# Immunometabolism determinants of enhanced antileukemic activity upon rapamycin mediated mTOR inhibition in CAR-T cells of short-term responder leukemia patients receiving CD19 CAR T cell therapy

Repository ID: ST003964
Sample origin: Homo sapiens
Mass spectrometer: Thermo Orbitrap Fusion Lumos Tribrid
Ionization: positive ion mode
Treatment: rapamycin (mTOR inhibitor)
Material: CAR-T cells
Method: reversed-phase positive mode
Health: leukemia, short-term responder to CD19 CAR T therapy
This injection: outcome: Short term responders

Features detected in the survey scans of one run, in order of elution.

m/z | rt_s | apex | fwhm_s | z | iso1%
393.2264 | 774 | 3.7e5 | 64 | - | -
225.0432 | 774 | 3.0e5 | 4 | - | -
265.1797 | 775 | 6.9e5 | 41 | - | -
388.2330 | 775 | 3.5e5 | 92 | - | -
254.2115 | 775 | 7.9e5 | 4 | - | -
225.1487 | 775 | 7.2e5 | 9 | - | -
343.2954 | 775 | 4.7e5 | 4 | - | -
453.2096 | 775 | 4.4e5 | 156 | - | -
633.3453 | 775 | 3.3e5 | 27 | - | -
297.2063 | 776 | 4.6e5 | 68 | - | -
291.1583 | 776 | 3.0e5 | 53 | - | -
272.2220 | 777 | 4.8e5 | 5 | - | -
365.1571 | 777 | 3.4e5 | 117 | - | -
165.1638 | 777 | 2.9e5 | 6 | - | -
221.1537 | 777 | 5.0e5 | 15 | - | -
439.1939 | 777 | 3.4e5 | 80 | - | -
316.3211 | 778 | 4.0e5 | 7 | - | -
414.3003 | 778 | 3.4e5 | 3 | - | -
432.2592 | 779 | 5.2e5 | 61 | - | -
559.3087 | 779 | 5.2e5 | 42 | - | -
305.1736 | 779 | 3.8e5 | 56 | - | -
279.2319 | 779 | 1.2e6 | 5 | 1 | 21
297.2427 | 779 | 1.2e6 | 4 | - | -
355.2457 | 779 | 1.1e6 | 4 | - | -
333.2637 | 779 | 9.2e5 | 4 | - | -
395.2422 | 779 | 5.5e5 | 8 | - | -
337.2004 | 779 | 4.6e5 | 89 | - | -
489.2304 | 779 | 3.3e5 | 75 | - | -
415.2322 | 779 | 3.2e5 | 23 | - | -
543.2776 | 779 | 2.9e5 | 38 | - | -
413.2534 | 780 | 1.0e6 | 5 | - | -
435.2360 | 780 | 6.2e5 | 6 | - | -
430.2800 | 780 | 3.5e5 | 8 | - | -
617.3503 | 780 | 3.0e5 | 6 | - | -
282.2792 | 780 | 3.5e5 | 2 | - | -
585.2880 | 781 | 3.3e5 | 21 | - | -
558.4208 | 782 | 1.2e6 | 6 | 1 | 38
330.2275 | 782 | 3.5e5 | 83 | - | -
304.3001 | 782 | 1.3e6 | 4 | - | -
409.1622 | 782 | 1.3e6 | 4 | - | -
432.2379 | 782 | 8.6e5 | 4 | 1 | 39
307.1534 | 782 | 7.0e5 | 8 | - | -
233.1538 | 782 | 3.0e5 | 40 | - | -
307.1886 | 783 | 2.1e6 | 34 | 1 | 17
249.1850 | 783 | 6.1e5 | 26 | - | -
485.2724 | 783 | 5.6e5 | 106 | - | -
358.2224 | 783 | 4.3e5 | 137 | - | -
121.0648 | 783 | 3.0e5 | 7 | - | -
415.2117 | 784 | 6.5e5 | 4 | - | -
388.2693 | 784 | 3.1e5 | 50 | - | -
423.2367 | 785 | 6.1e5 | 160 | - | -
171.1380 | 785 | 4.5e5 | 3 | - | -
412.3211 | 785 | 4.4e5 | 3 | - | -
352.1965 | 785 | 3.2e5 | 39 | - | -
265.1046 | 785 | 3.1e5 | 7 | - | -
226.1228 | 785 | 6.1e5 | 5 | - | -
258.2792 | 785 | 3.2e5 | 2 | - | -
509.2729 | 785 | 2.9e5 | 43 | - | -
297.1327 | 786 | 8.8e5 | 23 | - | -
417.2098 | 787 | 3.4e5 | 87 | - | -
253.2163 | 787 | 3.3e5 | 22 | - | -
484.2588 | 787 | 3.1e5 | 12 | - | -
333.1677 | 787 | 3.1e5 | 6 | - | -
149.0233 | 787 | 1.2e6 | 4 | - | -
177.0547 | 787 | 6.1e5 | 4 | - | -
393.1888 | 787 | 3.2e5 | 98 | - | -
223.0962 | 787 | 3.1e5 | 7 | - | -
167.0703 | 787 | 3.1e5 | 120 | - | -
539.3198 | 787 | 3.0e5 | 9 | - | -
263.1640 | 788 | 1.1e6 | 6 | - | -
555.2774 | 788 | 4.9e5 | 91 | - | -
495.2568 | 788 | 4.7e5 | 75 | - | -
550.3222 | 788 | 3.1e5 | 8 | - | -
449.1490 | 788 | 7.4e5 | 10 | - | -
217.1224 | 788 | 4.0e5 | 6 | - | -
399.2375 | 788 | 3.9e5 | 38 | - | -
277.2161 | 788 | 3.5e5 | 6 | - | -
587.3037 | 788 | 3.3e5 | 73 | - | -
581.3301 | 788 | 2.9e5 | 5 | - | -
617.3505 | 788 | 2.9e5 | 7 | - | -
321.2049 | 789 | 4.3e5 | 47 | - | -
181.0860 | 789 | 3.7e5 | 93 | - | -
242.2116 | 790 | 8.5e5 | 8 | - | -
271.1904 | 790 | 5.5e5 | 7 | - | -
437.2148 | 790 | 5.0e5 | 149 | - | -
341.2320 | 790 | 3.8e5 | 10 | - | -
421.2204 | 790 | 3.5e5 | 83 | - | -
525.2673 | 790 | 3.4e5 | 82 | - | -
285.2061 | 791 | 1.0e6 | 21 | - | -
556.4051 | 791 | 4.3e5 | 7 | - | -
323.2211 | 791 | 3.4e5 | 20 | - | -
272.2584 | 792 | 3.7e5 | 4 | - | -
407.2045 | 792 | 3.4e5 | 66 | - | -
423.2741 | 792 | 2.9e5 | 3 | - | -
471.2576 | 793 | 3.2e5 | 46 | - | -
768.5383 | 793 | 8.9e5 | 2 | - | -
449.3484 | 793 | 6.6e5 | 4 | - | -
432.2379 | 793 | 5.0e5 | 3 | - | -
423.1993 | 793 | 5.0e5 | 153 | - | -
465.2464 | 793 | 4.5e5 | 96 | - | -
377.2327 | 793 | 2.9e5 | 4 | - | -
386.1867 | 793 | 2.9e5 | 20 | - | -
272.2221 | 794 | 3.8e5 | 6 | - | -
543.3143 | 794 | 3.5e5 | 45 | - | -
374.2537 | 794 | 3.4e5 | 78 | - | -
414.2156 | 794 | 3.4e5 | 4 | - | -
279.1208 | 794 | 3.1e5 | 29 | - | -
255.1955 | 795 | 2.2e6 | 6 | 1 | 16
333.1673 | 795 | 1.2e6 | 4 | - | -
237.1120 | 795 | 8.4e5 | 5 | - | -
437.1935 | 795 | 5.8e5 | 4 | - | -
191.1795 | 795 | 4.4e5 | 5 | - | -
300.2534 | 795 | 3.2e5 | 5 | - | -
171.1379 | 795 | 7.4e5 | 5 | - | -
276.1934 | 795 | 7.2e5 | 4 | - | -
597.3251 | 795 | 4.2e5 | 94 | - | -
219.1745 | 795 | 3.3e5 | 9 | - | -
243.1227 | 795 | 3.1e5 | 137 | - | -
449.2526 | 795 | 3.0e5 | 11 | - | -
117.9595 | 795 | 2.9e5 | 21 | - | -
331.0022 | 796 | 7.7e5 | 5 | - | -
267.1214 | 796 | 7.1e5 | 13 | - | -
113.0167 | 796 | 3.5e5 | 30 | - | -
183.1380 | 797 | 3.4e5 | 39 | - | -
475.2516 | 797 | 3.3e5 | 15 | - | -
414.2850 | 797 | 3.1e5 | 6 | - | -
269.2112 | 798 | 1.2e6 | 7 | - | -
216.1384 | 798 | 5.2e5 | 3 | - | -
631.3299 | 798 | 4.1e5 | 82 | - | -
526.2867 | 798 | 3.8e5 | 6 | - | -
479.2624 | 798 | 3.8e5 | 81 | - | -
627.3349 | 798 | 2.9e5 | 26 | - | -
543.2778 | 798 | 2.9e5 | 9 | - | -
431.2064 | 799 | 5.3e5 | 8 | - | -
453.1886 | 799 | 3.6e5 | 7 | - | -
165.9829 | 799 | 3.6e5 | 113 | - | -
195.9935 | 799 | 3.2e5 | 4 | - | -
457.2044 | 800 | 4.3e5 | 30 | - | -
616.4631 | 801 | 9.7e5 | 7 | 1 | 33
452.2491 | 801 | 8.7e5 | 10 | - | -
515.2461 | 801 | 5.9e5 | 78 | - | -
416.2644 | 801 | 3.5e5 | 77 | - | -
464.2855 | 801 | 3.3e5 | 6 | - | -
101.5087 | 801 | 3.0e5 | 4 | - | -
378.2485 | 801 | 3.0e5 | 61 | - | -
346.2586 | 801 | 2.9e5 | 20 | - | -
283.1904 | 802 | 1.6e6 | 6 | 1 | 18
421.2591 | 802 | 3.9e5 | 53 | - | -
448.1650 | 803 | 1.0e6 | 4 | - | -
281.2111 | 803 | 4.9e5 | 57 | - | -
300.2172 | 803 | 4.0e5 | 4 | - | -
544.3399 | 803 | 2.9e5 | 13 | - | -
392.2645 | 803 | 2.9e5 | 26 | - | -
328.2484 | 803 | 5.6e5 | 15 | - | -
279.1951 | 803 | 5.0e5 | 90 | - | -
506.2959 | 804 | 4.0e5 | 51 | - | -
313.2010 | 804 | 3.5e5 | 59 | - | -
203.1430 | 804 | 3.2e5 | 25 | - | -
333.2047 | 804 | 3.0e5 | 26 | - | -
460.2906 | 805 | 3.7e5 | 36 | - | -
418.2800 | 805 | 2.9e5 | 11 | - | -
402.3578 | 806 | 4.5e5 | 4 | - | -
571.2721 | 806 | 2.9e5 | 8 | - | -
332.3312 | 806 | 1.6e6 | 4 | - | -
629.3141 | 806 | 3.3e5 | 21 | - | -
287.1482 | 807 | 3.0e5 | 8 | - | -
453.2834 | 807 | 2.9e5 | 5 | - | -
281.1381 | 807 | 2.0e6 | 5 | - | -
404.2197 | 807 | 1.8e6 | 4 | 1 | 25
135.0804 | 807 | 1.5e6 | 5 | - | -
279.2318 | 807 | 1.2e6 | 5 | - | -
337.2355 | 807 | 1.2e6 | 7 | - | -
397.2009 | 807 | 5.9e5 | 3 | - | -
107.0855 | 807 | 3.4e5 | 24 | - | -
271.1903 | 807 | 2.9e5 | 19 | - | -
453.1674 | 808 | 1.4e6 | 4 | 1 | 23
243.1953 | 808 | 4.7e5 | 25 | - | -
553.2989 | 808 | 4.0e5 | 78 | - | -
349.2368 | 808 | 3.1e5 | 9 | - | -
295.1905 | 809 | 1.3e6 | 9 | - | -
295.1166 | 809 | 6.5e5 | 8 | - | -
459.2575 | 809 | 4.8e5 | 67 | - | -
400.3421 | 809 | 8.2e5 | 3 | - | -
284.3312 | 809 | 5.5e5 | 3 | - | -
553.2619 | 809 | 2.9e5 | 4 | - | -
313.2375 | 810 | 1.4e6 | 19 | 1 | 19
330.2640 | 810 | 6.3e5 | 26 | - | -
388.2330 | 810 | 3.2e5 | 22 | - | -
147.9837 | 811 | 3.2e5 | 8 | - | -
363.2162 | 811 | 3.2e5 | 9 | - | -
267.2319 | 812 | 6.3e5 | 16 | - | -
307.2257 | 812 | 4.7e5 | 9 | - | -
231.2110 | 812 | 4.6e5 | 5 | - | -
249.2214 | 812 | 4.1e5 | 7 | - | -
316.1756 | 812 | 3.1e5 | 30 | - | -
191.1431 | 812 | 8.0e5 | 5 | - | -
573.2879 | 812 | 5.9e5 | 49 | - | -
539.3205 | 812 | 3.5e5 | 36 | - | -
256.2272 | 813 | 6.1e5 | 6 | - | -
550.3225 | 813 | 3.4e5 | 30 | - | -
